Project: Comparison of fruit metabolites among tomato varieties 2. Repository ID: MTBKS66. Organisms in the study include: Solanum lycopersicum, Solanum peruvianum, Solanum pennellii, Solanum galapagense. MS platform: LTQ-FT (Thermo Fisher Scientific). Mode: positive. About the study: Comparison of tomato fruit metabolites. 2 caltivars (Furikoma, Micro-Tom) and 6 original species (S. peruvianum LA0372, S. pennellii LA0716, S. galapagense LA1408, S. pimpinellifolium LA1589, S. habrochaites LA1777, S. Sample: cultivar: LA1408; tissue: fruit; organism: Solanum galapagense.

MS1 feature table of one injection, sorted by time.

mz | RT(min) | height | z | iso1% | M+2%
611.277 | 46.42 | 7.6e3 | - | - | -
786.577 | 46.42 | 6.4e3 | - | - | -
311.995 | 46.45 | 9.9e3 | - | - | -
380.043 | 46.45 | 6.9e3 | - | - | -
1119.692 | 46.45 | 5.9e3 | - | - | -
309.998 | 46.48 | 2.4e4 | - | - | -
327.272 | 46.48 | 1.1e4 | - | - | -
731.544 | 46.48 | 1.1e4 | - | - | -
810.884 | 46.48 | 1.1e4 | - | - | -
784.619 | 46.48 | 1.0e4 | - | - | -
759.556 | 46.48 | 6.0e3 | - | - | -
541.615 | 46.51 | 8.5e3 | - | - | -
546.280 | 46.51 | 6.8e3 | - | - | -
377.043 | 46.56 | 9.8e4 | - | - | -
717.510 | 46.56 | 7.4e3 | - | - | -
239.212 | 46.56 | 7.3e3 | - | - | -
541.275 | 46.62 | 8.9e3 | - | - | -
469.347 | 46.62 | 7.3e3 | - | - | -
811.385 | 46.62 | 5.9e3 | - | - | -
236.184 | 46.65 | 1.0e5 | - | - | -
610.296 | 46.65 | 1.1e4 | - | - | -
1253.545 | 46.70 | 9.7e3 | - | - | -
785.555 | 46.70 | 9.6e3 | - | - | -
427.394 | 46.75 | 3.2e4 | 1 | 43 | -
445.405 | 46.75 | 1.4e4 | - | - | -
712.539 | 46.81 | 4.7e4 | 1 | 41 | -
722.523 | 46.81 | 1.5e4 | - | - | -
327.272 | 46.81 | 1.2e4 | - | - | -
705.497 | 46.83 | 2.9e4 | 1 | 44 | -
266.233 | 46.83 | 2.0e4 | - | - | -
609.312 | 46.83 | 9.1e3 | - | - | -
379.039 | 46.86 | 9.1e4 | - | - | -
772.588 | 46.86 | 1.4e4 | - | - | -
617.515 | 46.86 | 1.4e4 | - | - | -
730.541 | 46.89 | 2.5e4 | - | - | -
311.995 | 46.89 | 9.7e3 | - | - | -
376.049 | 46.89 | 8.3e3 | - | - | -
1139.696 | 46.91 | 6.9e3 | - | - | -
785.609 | 46.94 | 7.8e3 | - | - | -
308.001 | 46.97 | 2.7e4 | - | - | -
420.260 | 46.97 | 1.6e4 | - | - | -
810.436 | 46.97 | 9.4e3 | - | - | -
403.234 | 46.99 | 8.0e4 | 1 | 14 | -
379.040 | 46.99 | 7.5e4 | 1 | 9 | 34
425.215 | 46.99 | 2.4e4 | - | - | -
403.229 | 46.99 | 1.4e4 | - | - | -
779.572 | 46.99 | 1.3e4 | - | - | -
427.389 | 46.99 | 9.5e3 | - | - | -
378.039 | 47.02 | 5.0e4 | - | - | -
716.570 | 47.02 | 1.4e4 | - | - | -
327.272 | 47.02 | 1.2e4 | - | - | -
239.212 | 47.02 | 7.3e3 | - | - | -
378.020 | 47.02 | 6.5e3 | - | - | -
609.241 | 47.04 | 7.9e3 | - | - | -
958.650 | 47.07 | 1.5e4 | - | - | -
1118.687 | 47.07 | 8.0e3 | - | - | -
540.622 | 47.10 | 7.7e3 | - | - | -
717.573 | 47.12 | 8.9e3 | - | - | -
1126.698 | 47.12 | 5.4e3 | - | - | -
717.529 | 47.15 | 6.0e4 | - | - | -
381.036 | 47.15 | 2.6e4 | - | - | -
345.282 | 47.15 | 9.8e3 | - | - | -
309.998 | 47.18 | 2.2e4 | - | - | -
266.233 | 47.18 | 1.6e4 | - | - | -
610.263 | 47.18 | 8.6e3 | - | - | -
705.498 | 47.20 | 4.4e4 | 1 | 57 | -
740.540 | 47.20 | 3.4e4 | - | - | -
482.326 | 47.20 | 2.2e4 | - | - | -
273.076 | 47.20 | 1.0e4 | - | - | -
717.512 | 47.20 | 7.2e3 | - | - | -
611.277 | 47.20 | 6.4e3 | - | - | -
722.524 | 47.23 | 1.9e4 | 1 | 41 | -
818.917 | 47.23 | 1.1e4 | - | - | -
810.386 | 47.26 | 7.9e3 | - | - | -
249.206 | 47.28 | 1.5e4 | - | - | -
718.532 | 47.28 | 1.3e4 | - | - | -
609.315 | 47.28 | 8.2e3 | - | - | -
235.186 | 47.28 | 6.1e3 | - | - | -
756.525 | 47.28 | 5.7e3 | - | - | -
381.030 | 47.28 | 5.5e3 | - | - | -
1393.871 | 47.31 | 9.2e3 | - | - | -
469.348 | 47.31 | 6.4e3 | - | - | -
236.184 | 47.33 | 9.2e4 | - | - | -
741.545 | 47.33 | 1.3e4 | - | - | -
726.362 | 47.33 | 1.3e4 | - | - | -
716.540 | 47.33 | 7.9e3 | - | - | -
785.555 | 47.36 | 7.6e3 | - | - | -
610.297 | 47.39 | 1.2e4 | - | - | -
740.507 | 47.41 | 6.6e4 | 1 | 44 | -
308.001 | 47.44 | 2.5e4 | - | - | -
698.544 | 47.46 | 1.0e4 | - | - | -
673.483 | 47.46 | 9.7e3 | - | - | -
1125.645 | 47.46 | 6.9e3 | - | - | -
740.568 | 47.46 | 6.1e3 | - | - | -
382.030 | 47.49 | 1.9e4 | - | - | -
610.304 | 47.49 | 7.0e3 | - | - | -
698.561 | 47.52 | 6.0e4 | 1 | 46 | -
742.534 | 47.52 | 5.6e4 | 1 | 17 | -
740.541 | 47.54 | 3.7e4 | - | - | -
740.552 | 47.54 | 1.4e4 | - | - | -
741.499 | 47.54 | 1.4e4 | - | - | -
1253.535 | 47.54 | 1.1e4 | - | - | -
742.516 | 47.54 | 8.4e3 | - | - | -
378.040 | 47.60 | 4.7e4 | - | - | -
1142.670 | 47.60 | 8.3e3 | - | - | -
143.061 | 47.60 | 5.9e3 | - | - | -
428.398 | 47.62 | 1.4e4 | - | - | -
609.311 | 47.62 | 6.5e3 | - | - | -
376.050 | 47.62 | 5.2e3 | - | - | -
235.175 | 47.65 | 6.0e3 | - | - | -
600.472 | 47.70 | 8.4e3 | - | - | -
810.443 | 47.73 | 7.9e3 | - | - | -
854.446 | 47.76 | 1.3e4 | - | - | -
496.445 | 47.76 | 1.0e4 | - | - | -
1050.126 | 47.76 | 9.5e3 | - | - | -
461.394 | 47.76 | 9.2e3 | - | - | -
517.368 | 47.78 | 4.6e4 | 1 | 36 | -
510.454 | 47.78 | 3.2e4 | - | - | -
1087.694 | 47.78 | 2.1e4 | 1 | 66 | -
496.429 | 47.78 | 2.0e4 | - | - | -
1218.942 | 47.78 | 1.9e4 | 1 | 81 | -
479.422 | 47.78 | 8.3e3 | - | - | -
236.185 | 47.81 | 8.1e4 | - | - | -
479.403 | 47.81 | 5.0e4 | 1 | 27 | -
461.401 | 47.81 | 4.5e4 | 1 | 26 | -
443.390 | 47.81 | 2.5e4 | - | - | -
510.445 | 47.81 | 5.9e3 | - | - | -
856.440 | 47.84 | 9.2e3 | - | - | -
1126.696 | 47.84 | 7.6e3 | - | - | -
740.465 | 47.84 | 6.6e3 | - | - | -
376.022 | 47.86 | 5.7e3 | - | - | -
718.531 | 47.89 | 1.2e4 | - | - | -
237.188 | 47.92 | 9.6e3 | - | - | -
732.564 | 47.92 | 7.0e3 | - | - | -
615.406 | 47.94 | 8.4e3 | - | - | -
610.262 | 47.94 | 7.0e3 | - | - | -
427.388 | 47.97 | 7.7e3 | - | - | -
378.020 | 47.97 | 5.5e3 | - | - | -
740.508 | 48.00 | 5.2e4 | - | - | -
611.278 | 48.00 | 6.6e3 | - | - | -
540.623 | 48.08 | 8.9e3 | - | - | -
379.030 | 48.08 | 6.4e3 | - | - | -
381.037 | 48.10 | 2.6e4 | - | - | -
743.535 | 48.10 | 1.1e4 | - | - | -
811.402 | 48.10 | 9.1e3 | - | - | -
377.046 | 48.10 | 7.8e3 | - | - | -
468.421 | 48.13 | 1.0e4 | - | - | -
380.043 | 48.13 | 7.9e3 | - | - | -
379.043 | 48.13 | 7.5e3 | - | - | -
376.050 | 48.13 | 6.4e3 | - | - | -
427.395 | 48.18 | 4.6e4 | - | - | -
309.998 | 48.18 | 2.4e4 | - | - | -
716.509 | 48.18 | 1.9e4 | - | - | -
716.540 | 48.18 | 9.6e3 | - | - | -
380.042 | 48.18 | 7.9e3 | - | - | -
609.311 | 48.21 | 8.5e3 | - | - | -
810.939 | 48.21 | 7.5e3 | - | - | -
1123.721 | 48.21 | 7.0e3 | - | - | -
1101.661 | 48.23 | 9.4e3 | - | - | -
783.575 | 48.23 | 8.7e3 | - | - | -
355.285 | 48.26 | 1.6e4 | - | - | -
273.076 | 48.26 | 1.2e4 | - | - | -
427.389 | 48.26 | 8.1e3 | - | - | -
1393.872 | 48.26 | 7.8e3 | - | - | -
469.348 | 48.26 | 7.4e3 | - | - | -
468.391 | 48.29 | 1.6e4 | - | - | -
382.030 | 48.29 | 1.4e4 | - | - | -
741.439 | 48.29 | 1.3e4 | 1 | 62 | -
785.557 | 48.29 | 1.0e4 | - | - | -
716.552 | 48.29 | 6.1e3 | - | - | -
685.470 | 48.31 | 4.0e4 | - | - | -
308.001 | 48.31 | 2.3e4 | - | - | -
720.509 | 48.34 | 3.5e4 | 1 | 49 | -
409.384 | 48.34 | 1.6e4 | - | - | -
1271.737 | 48.34 | 1.2e4 | - | - | -
717.513 | 48.34 | 1.1e4 | - | - | -
1140.619 | 48.34 | 1.0e4 | - | - | -
720.491 | 48.34 | 8.8e3 | - | - | -
810.885 | 48.37 | 9.2e3 | - | - | -
742.516 | 48.37 | 6.2e3 | - | - | -
1103.706 | 48.39 | 1.4e4 | - | - | -
1142.667 | 48.42 | 8.6e3 | - | - | -
614.485 | 48.45 | 9.4e3 | - | - | -
424.364 | 48.47 | 1.5e4 | - | - | -
249.206 | 48.47 | 1.3e4 | - | - | -
702.540 | 48.50 | 1.3e4 | - | - | -
539.622 | 48.53 | 1.1e4 | - | - | -
381.036 | 48.55 | 2.5e4 | - | - | -
311.995 | 48.55 | 1.0e4 | - | - | -
236.178 | 48.55 | 7.5e3 | - | - | -
758.559 | 48.58 | 1.2e4 | - | - | -
540.956 | 48.58 | 5.4e3 | - | - | -
673.483 | 48.66 | 1.2e4 | - | - | -
741.439 | 48.66 | 9.9e3 | - | - | -
756.558 | 48.69 | 9.2e4 | 1 | 43 | 9
469.355 | 48.69 | 3.8e4 | - | - | -
308.001 | 48.69 | 2.4e4 | - | - | -
1253.537 | 48.69 | 1.6e4 | - | - | -
688.494 | 48.69 | 1.6e4 | - | - | -
249.206 | 48.69 | 1.3e4 | - | - | -
